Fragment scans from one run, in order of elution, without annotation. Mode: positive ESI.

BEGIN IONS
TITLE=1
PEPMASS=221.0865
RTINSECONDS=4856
109.0495 45
119.0422 22
121.0999 72
123.0843 38
133.0237 33
136.9852 42
159.1296 31
161.1272 409
163.0288 155
165.0463 97
175.1017 175
177.0783 52
179.1512 155
180.0452 59
193.1371 79
203.1303 999
END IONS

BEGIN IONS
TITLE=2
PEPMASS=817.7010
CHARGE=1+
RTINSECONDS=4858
183.9483 999
184.9620 140
186.1151 45
573.5164 35
632.5914 54
645.6057 35
677.6663 35
685.6101 35
697.5629 36
743.6039 32
757.5656 98
758.5387 60
759.6384 106
781.9343 34
798.7960 88
799.7303 524
800.6860 91
817.7098 414
END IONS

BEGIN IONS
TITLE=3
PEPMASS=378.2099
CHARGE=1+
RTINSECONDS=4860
99.0870 110
111.1110 116
113.1306 118
115.1215 84
123.1252 135
141.0769 95
195.1315 81
279.2538 95
315.2465 103
318.1909 221
319.0467 117
320.1762 138
333.2194 126
336.3554 101
343.2797 118
359.3627 241
360.2841 999
361.2296 621
END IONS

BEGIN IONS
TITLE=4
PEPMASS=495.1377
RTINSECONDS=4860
100.1115 29
109.1007 23
217.0162 26
259.0633 999
327.0760 132
383.1383 413
439.2006 551
END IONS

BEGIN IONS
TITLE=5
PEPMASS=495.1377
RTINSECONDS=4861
259.0378 999
259.7509 33
383.1631 25
435.4256 60
437.3537 31
439.2589 443
440.0190 23
449.4775 41
450.3480 28
459.4516 22
476.4084 64
477.3711 107
END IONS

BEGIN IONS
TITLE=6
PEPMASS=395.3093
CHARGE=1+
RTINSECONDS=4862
95.0707 78
109.0624 107
123.0273 95
137.1058 93
151.0922 137
179.1699 94
191.1403 72
193.1472 120
207.1478 67
307.2427 71
321.2626 71
335.2438 320
337.1873 145
349.2782 90
351.3564 108
359.2650 266
377.2864 999
378.2407 140
END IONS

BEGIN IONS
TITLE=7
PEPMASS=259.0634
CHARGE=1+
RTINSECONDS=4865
127.1199 125
133.0740 93
149.0741 90
157.0127 341
173.0603 120
175.1167 110
185.0021 198
189.2131 197
199.1200 407
200.0670 86
201.1185 101
203.0511 277
213.0842 199
216.8815 785
227.1794 128
231.2089 200
241.1076 999
242.1708 537
END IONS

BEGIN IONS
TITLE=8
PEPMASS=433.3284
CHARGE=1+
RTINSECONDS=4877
85.0789 317
99.0656 180
127.0181 512
141.0529 580
148.9074 183
208.8635 40
210.9408 54
275.0463 999
289.0349 982
293.1084 320
307.1509 273
318.9613 66
320.8873 496
321.8875 33
322.8746 390
373.1983 45
415.3626 188
416.3092 66
END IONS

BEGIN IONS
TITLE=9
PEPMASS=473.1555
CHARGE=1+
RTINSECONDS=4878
100.1115 39
101.1159 21
103.0748 118
116.9674 198
123.0413 28
181.0817 31
195.0346 999
209.0779 28
237.0814 259
255.1187 35
267.1190 54
281.1344 20
325.1628 22
341.1515 26
361.1562 74
417.2158 119
END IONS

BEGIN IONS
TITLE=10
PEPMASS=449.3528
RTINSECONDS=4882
86.0961 117
99.0450 261
141.0896 656
142.0841 619
143.1574 220
289.1250 458
290.1856 982
291.1374 999
308.2033 268
309.1881 281
319.2332 68
361.3429 89
389.2846 250
391.3210 130
413.3484 74
431.3189 934
432.2303 108
433.1423 67
END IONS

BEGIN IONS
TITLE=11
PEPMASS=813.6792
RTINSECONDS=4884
183.9590 999
619.0554 21
627.6573 34
628.5938 183
630.8137 20
673.5443 38
725.4976 20
728.7053 33
753.5814 43
754.7339 50
755.8893 23
795.1057 56
795.7369 295
END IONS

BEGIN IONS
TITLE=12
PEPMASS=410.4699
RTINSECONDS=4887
100.1334 144
113.0556 56
216.9968 794
218.0704 50
222.1934 50
238.1150 64
311.2313 62
323.2667 60
350.1465 266
351.2200 138
352.2867 107
353.1631 110
365.3183 79
369.0334 116
374.3400 61
375.3158 109
392.2945 999
393.3034 558
END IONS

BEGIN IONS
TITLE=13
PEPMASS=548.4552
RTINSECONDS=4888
305.1771 107
306.2027 113
418.4579 90
448.4732 207
449.4894 393
460.4831 90
475.4925 137
488.3168 258
489.3946 87
490.2918 157
491.1934 97
492.3504 64
493.4117 68
504.4822 87
512.5095 136
513.3771 175
530.4615 999
531.4187 536
END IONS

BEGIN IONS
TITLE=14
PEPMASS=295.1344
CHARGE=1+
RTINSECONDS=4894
123.0952 92
137.0015 38
149.1177 58
159.1443 67
179.1592 47
181.0618 37
193.0446 45
207.1465 40
221.1086 54
235.1814 126
237.0591 999
249.1974 75
253.0152 41
259.1938 111
267.1938 59
276.2082 39
277.1677 752
278.1428 65
END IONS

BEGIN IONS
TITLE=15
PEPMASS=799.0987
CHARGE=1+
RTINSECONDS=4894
96.0740 49
100.1117 186
146.9804 127
184.0720 999
261.2417 45
280.9004 54
314.9223 112
332.3336 51
427.0581 62
428.0623 81
429.0630 516
537.3874 56
639.4119 56
692.5886 56
703.8618 57
739.5599 90
743.0353 62
END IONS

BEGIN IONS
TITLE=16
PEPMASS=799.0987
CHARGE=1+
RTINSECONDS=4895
184.0703 202
429.1235 165
515.0735 84
547.4940 96
605.2848 264
657.3572 222
669.5537 125
699.6970 94
711.7006 137
738.7321 114
739.6067 999
740.6566 405
741.7305 106
755.5583 217
756.6328 133
763.6785 198
780.7598 801
781.7528 908
END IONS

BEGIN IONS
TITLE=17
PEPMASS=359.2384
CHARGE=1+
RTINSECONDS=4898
123.1525 107
137.1686 75
211.1627 135
215.2267 71
231.2018 82
237.1519 121
256.2359 115
271.1441 211
273.2584 68
285.2189 288
298.9245 327
300.1458 85
301.2342 130
313.2704 184
314.2928 115
317.1732 240
341.2054 999
342.2394 511
END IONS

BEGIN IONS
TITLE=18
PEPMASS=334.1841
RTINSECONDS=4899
97.0477 280
101.0429 295
109.0270 107
111.1134 158
113.1130 257
115.1285 272
123.1481 113
141.0858 110
149.1226 199
167.0468 121
169.0998 123
171.0946 304
204.1045 88
267.2687 119
274.2290 158
299.2098 174
316.2927 999
317.2687 754
END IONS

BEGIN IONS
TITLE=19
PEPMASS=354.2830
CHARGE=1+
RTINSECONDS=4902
103.0789 999
175.0598 675
336.3770 69
337.2436 289
END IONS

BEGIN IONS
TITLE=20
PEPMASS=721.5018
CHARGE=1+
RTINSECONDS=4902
100.1112 60
118.0477 22
177.8409 24
184.0720 999
185.0761 120
211.0930 32
237.0976 29
277.1701 25
341.1410 22
471.0060 22
517.9708 24
574.8300 22
594.8354 23
687.1994 27
END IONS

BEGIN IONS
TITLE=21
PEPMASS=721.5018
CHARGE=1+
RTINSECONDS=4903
184.0785 386
485.3537 141
489.4055 107
531.3268 96
590.7194 91
591.4736 149
597.5974 256
605.5155 89
623.5565 159
633.6144 142
645.5638 125
647.4862 205
661.5830 567
663.5175 247
675.6912 96
702.9543 142
703.5822 999
704.6143 363
END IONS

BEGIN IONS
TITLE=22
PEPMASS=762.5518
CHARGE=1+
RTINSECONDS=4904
100.1116 682
124.9991 50
184.0721 999
185.0759 32
439.2012 27
495.2628 171
551.3251 101
END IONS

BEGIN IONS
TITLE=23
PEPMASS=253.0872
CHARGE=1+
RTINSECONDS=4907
95.0851 35
100.1116 61
108.9259 664
109.1005 42
116.9674 89
123.0797 41
126.9365 142
132.9621 219
137.0948 31
149.1319 35
150.9725 65
168.9830 999
179.0660 36
195.0346 91
195.0991 44
211.0293 212
217.1571 39
235.1649 38
END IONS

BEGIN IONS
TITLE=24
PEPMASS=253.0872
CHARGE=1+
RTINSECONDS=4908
123.0743 26
125.1293 25
151.1653 39
153.1385 33
168.9876 98
177.1204 44
179.1662 36
181.0798 26
193.0428 214
195.0322 225
195.8520 35
197.1438 52
207.2272 95
210.1977 26
211.0193 999
217.1799 147
235.1483 625
236.0863 59
END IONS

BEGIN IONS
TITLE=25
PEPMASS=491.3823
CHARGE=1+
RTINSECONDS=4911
329.2432 61
333.2522 45
391.3500 57
392.3383 87
403.2268 152
417.3931 96
430.6746 45
431.3587 180
433.3919 137
435.2631 99
445.3929 59
447.3700 63
449.2906 54
450.1442 79
455.3365 72
473.4112 999
474.2236 98
482.9297 124
END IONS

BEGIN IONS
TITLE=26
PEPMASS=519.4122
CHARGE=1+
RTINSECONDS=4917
255.0983 70
313.2853 65
387.3889 74
403.3183 61
420.4236 57
431.3541 61
443.2129 101
445.3408 120
459.3425 242
461.4029 188
473.4966 108
474.3847 95
475.5612 66
483.4827 83
500.8505 139
501.4921 999
502.4389 134
503.2829 67
END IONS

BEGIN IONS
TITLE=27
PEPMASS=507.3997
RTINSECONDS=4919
321.2752 50
335.2666 49
349.2338 36
377.2580 40
391.3489 36
419.2503 80
445.5049 41
446.3564 37
447.4184 155
449.7635 304
461.4374 198
462.3623 976
463.2433 101
465.2836 50
471.3073 121
488.4774 100
489.4455 999
490.4139 174
END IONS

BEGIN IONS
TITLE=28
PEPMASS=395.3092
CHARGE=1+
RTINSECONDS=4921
109.0186 68
111.1445 65
123.0755 82
137.1154 59
150.9990 102
191.1335 50
193.1601 65
207.1639 53
233.1708 52
235.2268 54
249.0941 52
307.1390 124
335.2117 256
337.1751 65
349.2963 87
359.3796 221
377.2948 999
378.2061 123
END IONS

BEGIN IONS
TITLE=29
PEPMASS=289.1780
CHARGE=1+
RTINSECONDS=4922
106.0857 482
107.0889 119
116.9084 178
124.9990 43
144.9397 165
162.9731 35
172.9704 999
174.9135 749
177.0659 35
190.9803 88
224.9650 41
227.1982 46
228.2027 189
229.0331 191
232.9926 33
271.1667 51
271.2035 69
271.2393 49
END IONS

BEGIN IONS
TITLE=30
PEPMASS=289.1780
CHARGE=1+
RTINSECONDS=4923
106.0534 384
107.0840 206
149.0930 84
161.0890 88
171.1484 99
175.1879 82
185.1740 70
191.2189 74
227.2635 217
228.8895 719
229.9553 87
231.2827 98
243.2475 89
247.2047 84
253.2445 123
254.1886 89
271.2022 999
272.2144 348
END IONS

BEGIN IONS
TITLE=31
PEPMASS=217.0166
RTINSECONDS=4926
107.1056 74
111.1191 113
114.1548 98
115.0457 69
129.0700 168
143.0956 74
147.1548 87
155.0973 470
155.8595 78
157.1021 999
158.0687 212
171.1380 87
173.1418 561
175.0892 98
175.9719 235
185.2120 93
199.0432 992
200.1641 203
END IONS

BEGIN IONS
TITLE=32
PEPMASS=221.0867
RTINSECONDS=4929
90.9519 31
102.9519 46
104.9675 113
116.9675 91
118.9831 999
132.9986 56
136.9935 26
160.9260 31
161.0297 507
179.0402 192
221.0862 784
END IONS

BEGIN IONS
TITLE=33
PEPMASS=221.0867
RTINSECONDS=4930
107.1072 23
111.0978 26
119.0508 31
123.1334 43
124.9869 39
135.1722 53
137.1015 59
139.1289 32
147.1342 51
149.1393 44
151.1346 53
161.1589 328
163.1113 87
165.1524 95
175.1381 65
179.1854 152
179.9478 30
203.1366 999
END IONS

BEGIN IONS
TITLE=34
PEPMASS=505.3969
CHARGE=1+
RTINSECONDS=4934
123.0509 80
269.1610 122
311.1829 71
361.7600 75
391.2859 115
417.3086 97
429.3666 99
431.4104 157
445.2283 320
445.9323 76
447.3122 430
460.4022 84
469.4858 115
486.7010 146
487.4335 999
488.3825 252
489.1830 114
497.1131 135
END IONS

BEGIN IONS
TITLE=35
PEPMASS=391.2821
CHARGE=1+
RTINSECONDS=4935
113.0642 367
148.9944 961
167.0093 213
261.0368 230
279.1491 999
331.1766 24
373.3036 100
374.1889 32
END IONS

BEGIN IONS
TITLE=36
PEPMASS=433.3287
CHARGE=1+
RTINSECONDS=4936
98.9837 999
149.0224 390
208.9516 130
210.9487 171
END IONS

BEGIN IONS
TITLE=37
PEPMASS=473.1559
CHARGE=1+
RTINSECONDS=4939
100.1123 22
103.0748 114
116.9673 192
123.0405 54
181.0832 25
195.0346 999
195.0965 21
209.0765 43
237.0816 267
255.1196 56
267.1184 61
281.1388 21
296.9401 40
305.0945 30
325.1609 30
361.1536 75
417.2170 91
END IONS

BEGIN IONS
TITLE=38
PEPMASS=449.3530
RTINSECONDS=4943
99.0883 235
100.0964 116
141.0936 783
142.0827 554
143.1175 158
148.9831 84
289.0835 376
290.1447 864
291.1107 999
308.1540 206
309.1679 312
361.4182 72
389.3569 227
391.2612 109
413.3028 103
431.4029 839
432.3697 130
433.1715 75
END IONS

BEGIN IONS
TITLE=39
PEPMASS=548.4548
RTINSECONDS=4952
305.2144 123
306.2294 130
417.3601 100
418.3234 74
448.4656 123
449.3639 487
475.4748 77
488.4198 254
489.4027 103
490.2832 154
503.1871 108
504.3642 72
506.4852 80
512.6123 139
513.5143 78
530.4850 999
531.3965 576
539.8544 112
END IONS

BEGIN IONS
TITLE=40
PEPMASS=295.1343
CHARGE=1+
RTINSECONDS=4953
123.0561 94
137.1299 78
149.0973 72
157.1214 45
177.1683 43
179.1544 57
206.9992 53
211.2107 43
221.1858 101
235.0878 129
237.0909 999
238.0539 60
249.1927 73
253.1821 97
259.2947 110
267.2165 69
277.1585 909
278.1865 62
END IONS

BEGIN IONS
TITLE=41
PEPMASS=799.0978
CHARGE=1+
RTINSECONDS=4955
100.1119 172
114.0819 54
118.1149 60
124.8536 61
146.9815 180
181.0816 71
184.0721 999
185.0749 102
247.2873 52
314.9242 147
329.1256 66
406.2196 59
427.0646 121
428.0640 119
429.0630 438
501.5385 63
739.5611 98
END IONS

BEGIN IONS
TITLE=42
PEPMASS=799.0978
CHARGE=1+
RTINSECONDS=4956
184.0223 155
429.1278 129
524.5339 139
552.5495 88
657.7872 97
668.8407 107
699.6470 112
711.7164 149
737.7596 119
738.5549 157
739.6017 999
740.5845 359
755.7067 206
756.7925 106
762.7726 91
780.8021 455
781.7446 964
782.6643 135
END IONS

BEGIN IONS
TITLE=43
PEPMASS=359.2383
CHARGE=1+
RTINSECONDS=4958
123.0530 61
137.1231 67
163.2036 72
179.0226 57
197.1961 124
211.0028 94
237.1692 58
271.1779 156
284.0295 86
285.2228 71
299.1556 224
301.2023 89
303.2219 131
314.2724 60
317.1288 104
323.2605 61
341.3055 999
342.2052 485
END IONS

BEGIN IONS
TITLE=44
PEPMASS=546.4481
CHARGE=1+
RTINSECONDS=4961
447.2971 999
486.2591 26
488.3540 25
527.6091 30
528.5128 137
529.4028 186
END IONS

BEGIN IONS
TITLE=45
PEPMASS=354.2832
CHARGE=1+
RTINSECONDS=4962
103.0722 999
175.0725 725
337.2342 311
END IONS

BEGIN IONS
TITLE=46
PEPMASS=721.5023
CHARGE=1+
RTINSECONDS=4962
100.1112 51
139.0081 22
156.9541 23
178.1538 23
184.0720 999
185.0756 110
195.0948 32
211.0915 28
255.1204 37
268.9058 25
283.2196 25
295.8055 27
303.0801 29
323.3907 25
508.4642 25
531.4454 26
537.8898 26
END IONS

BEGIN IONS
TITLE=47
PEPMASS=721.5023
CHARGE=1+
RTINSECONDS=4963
183.9343 698
185.0049 213
465.3242 161
475.4406 133
485.4793 157
533.3846 177
591.3624 228
623.6045 319
633.5269 281
645.6210 150
647.4882 379
661.5171 999
663.1226 154
679.6906 138
685.5879 139
702.8695 257
703.6534 983
704.6476 246
END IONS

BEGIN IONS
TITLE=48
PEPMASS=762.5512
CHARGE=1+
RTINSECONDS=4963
100.1116 764
124.9990 25
184.0721 999
185.0757 43
495.2625 58
551.3248 114
607.3874 86
END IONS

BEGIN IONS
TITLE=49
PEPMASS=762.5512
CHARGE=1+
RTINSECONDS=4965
184.0046 310
577.6079 28
607.4105 97
663.4521 999
664.3403 38
743.9038 35
744.6644 67
745.6541 35
END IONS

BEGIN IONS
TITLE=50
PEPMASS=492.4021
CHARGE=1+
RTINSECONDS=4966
433.1866 50
435.3619 20
447.3498 127
448.3352 999
449.2639 20
457.2988 26
475.3550 179
476.3779 24
END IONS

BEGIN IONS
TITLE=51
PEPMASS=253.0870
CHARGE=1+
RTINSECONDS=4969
95.0852 38
100.1117 78
108.9260 711
109.1007 50
116.9674 90
123.0800 32
123.1159 31
126.9365 139
132.9623 208
149.1315 28
150.9725 56
168.9831 999
179.0668 53
195.0348 73
195.0992 47
211.0297 213
217.1568 35
235.1645 42
END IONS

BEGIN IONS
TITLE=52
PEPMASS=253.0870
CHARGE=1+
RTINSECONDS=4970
97.1161 20
100.1139 25
111.1500 22
123.0437 40
151.0386 32
165.1598 39
168.9764 65
177.1292 34
179.1006 42
192.9720 144
194.9707 272
197.0656 37
207.2032 45
210.9861 999
217.1230 95
225.1851 39
235.1456 570
236.1984 48
END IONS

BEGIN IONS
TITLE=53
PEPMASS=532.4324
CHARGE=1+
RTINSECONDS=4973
123.0969 39
311.1669 42
390.0861 38
400.2682 40
433.3488 339
444.2620 91
447.2982 46
459.2573 58
472.3322 120
473.4187 72
474.4203 146
487.2853 77
488.3424 51
496.3973 54
497.3545 89
513.7930 53
514.5553 606
515.3876 999
END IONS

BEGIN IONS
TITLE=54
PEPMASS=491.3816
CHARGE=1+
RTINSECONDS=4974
329.2288 53
361.1348 39
391.2132 99
392.3254 100
403.3296 146
417.4083 88
431.3208 363
433.4092 79
434.5315 49
435.2725 89
445.3117 46
446.3892 38
447.3558 42
449.8684 128
455.3321 122
473.3859 999
474.3358 177
482.8908 82
END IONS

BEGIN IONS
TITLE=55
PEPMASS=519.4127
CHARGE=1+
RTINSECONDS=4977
193.0418 71
195.1439 62
281.1090 59
337.2799 75
387.3351 90
403.3866 57
420.4238 104
431.3230 89
445.3491 174
457.4899 124
459.3932 279
460.2671 71
461.3489 202
477.4342 64
483.5139 139
500.8441 142
501.4936 999
502.3189 190
END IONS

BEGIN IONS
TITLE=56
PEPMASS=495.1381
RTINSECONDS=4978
259.0633 999
383.1382 73
439.2005 249
END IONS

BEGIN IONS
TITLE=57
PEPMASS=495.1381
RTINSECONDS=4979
259.0319 999
259.7992 23
435.3087 43
439.1885 309
476.4667 42
477.4067 84
478.3224 23
END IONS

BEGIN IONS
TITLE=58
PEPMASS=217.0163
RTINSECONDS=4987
111.1110 102
114.0679 36
129.0303 88
133.0343 82
143.0699 45
147.1641 69
155.0503 377
156.9848 999
157.9752 320
169.1006 37
171.1722 68
173.0478 740
175.1927 207
175.9175 395
185.1821 171
189.0507 245
199.1066 752
199.9664 106
END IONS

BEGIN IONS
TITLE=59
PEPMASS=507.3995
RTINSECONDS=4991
319.2097 48
325.1872 43
377.3730 90
389.2993 42
407.3582 42
419.2980 71
425.1832 39
447.3342 281
448.3647 98
449.7285 258
461.4845 128
462.4005 866
463.4621 40
471.5274 90
488.4390 70
489.4490 999
490.3629 153
507.4060 307
END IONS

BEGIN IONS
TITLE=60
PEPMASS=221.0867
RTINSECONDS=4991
90.9520 12
102.9519 20
104.9676 56
116.9676 35
118.9832 514
132.9987 30
136.9937 13
160.9260 21
161.0298 389
179.0403 113
221.0867 999
END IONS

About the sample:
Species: Mus musculus
Acquired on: LTQ Orbitrap Velos Pro
Material: lung
Method: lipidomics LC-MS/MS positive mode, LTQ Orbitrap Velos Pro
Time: 4 days
Dataset: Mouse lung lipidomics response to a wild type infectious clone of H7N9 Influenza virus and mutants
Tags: omics, lipidomics, H7N9
Accession: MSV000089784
